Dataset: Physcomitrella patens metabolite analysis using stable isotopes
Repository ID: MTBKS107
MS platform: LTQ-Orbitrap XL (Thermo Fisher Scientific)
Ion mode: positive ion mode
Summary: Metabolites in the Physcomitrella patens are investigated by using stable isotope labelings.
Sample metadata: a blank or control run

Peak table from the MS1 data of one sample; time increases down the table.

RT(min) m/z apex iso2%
52.62 1026.320 1.8e4 -
52.62 544.421 1.8e4 -
52.62 614.463 1.7e4 -
52.62 658.525 1.7e4 -
52.62 621.434 1.6e4 -
52.62 482.405 1.6e4 -
52.62 672.505 1.6e4 -
52.62 816.584 1.5e4 -
52.62 562.322 1.5e4 -
52.62 576.374 1.5e4 -
52.62 546.327 1.5e4 -
52.62 524.307 1.5e4 -
52.62 536.343 1.5e4 -
52.62 604.406 1.5e4 -
52.62 680.481 1.4e4 -
52.62 602.463 1.4e4 -
52.62 596.364 1.4e4 -
52.62 582.509 1.4e4 -
52.71 311.295 1.5e4 -
52.80 436.342 2.0e4 -
52.84 391.284 2.3e5 -
52.84 413.266 2.5e4 -
53.02 504.360 3.8e4 -
53.02 490.342 2.3e4 -
53.06 518.376 7.1e4 -
53.06 473.318 3.1e4 -
53.06 560.387 2.3e4 -
53.11 352.321 1.4e4 -
53.15 741.195 3.6e4 35
53.15 797.162 3.0e4 49
53.19 491.457 5.7e4 -
53.24 776.232 3.3e5 36
53.24 804.264 8.0e4 -
53.24 450.321 3.8e4 -
53.24 462.270 2.8e4 -
53.24 476.286 2.8e4 -
53.24 506.333 2.7e4 -
53.24 556.457 2.6e4 -
53.24 422.239 2.3e4 -
53.24 426.270 2.0e4 -
53.24 486.415 1.9e4 -
53.24 526.447 1.9e4 -
53.24 404.228 1.9e4 -
53.24 631.497 1.8e4 -
53.24 598.468 1.8e4 -
53.24 642.530 1.7e4 -
53.24 446.311 1.7e4 -
53.24 626.499 1.5e4 -
53.24 654.530 1.4e4 -
53.24 656.546 1.4e4 -
53.24 476.249 1.4e4 -
53.28 790.248 9.5e4 37
53.28 538.322 1.7e4 -
53.50 500.431 2.2e4 -
53.50 480.280 2.0e4 -
53.50 544.457 1.5e4 -
53.73 504.360 2.7e4 -
53.73 528.462 1.7e4 -
53.77 540.463 1.9e4 -
53.81 702.214 4.3e5 34
53.81 716.229 1.3e5 25
53.81 730.245 8.9e4 27
53.81 445.120 2.8e4 -
53.81 707.169 2.5e4 -
53.86 554.176 6.1e5 27
53.86 371.101 2.7e5 15
53.86 575.105 1.2e5 28
53.86 519.139 1.2e5 26
53.86 537.150 1.0e5 20
53.86 667.177 5.3e4 33
53.86 723.143 5.1e4 35
53.86 559.131 5.0e4 -
53.86 223.064 4.0e4 -
53.86 297.083 2.3e4 -
53.90 568.192 7.9e4 21
53.90 582.207 5.3e4 -
53.90 685.187 1.7e4 -
53.94 426.394 2.3e4 -
53.94 534.371 1.9e4 -
54.39 934.640 3.5e4 -
54.39 548.307 1.6e4 -
54.43 482.296 1.8e4 -
54.56 918.646 1.7e4 -
54.56 704.193 1.6e4 -
54.70 256.263 1.2e5 -
54.70 584.489 1.8e4 -
54.70 470.420 1.5e4 -
54.70 198.356 1.5e4 -
54.74 998.289 4.2e4 -
54.74 1000.287 3.0e4 -
54.74 506.296 2.4e4 -
54.74 1074.307 1.8e4 -
54.74 564.338 1.7e4 -
54.74 484.436 1.7e4 -
54.74 424.254 1.7e4 -
54.74 452.286 1.5e4 -
54.79 626.536 1.5e4 -
55.31 282.279 1.7e6 1
55.31 594.564 6.9e4 9
55.31 563.551 2.6e4 -
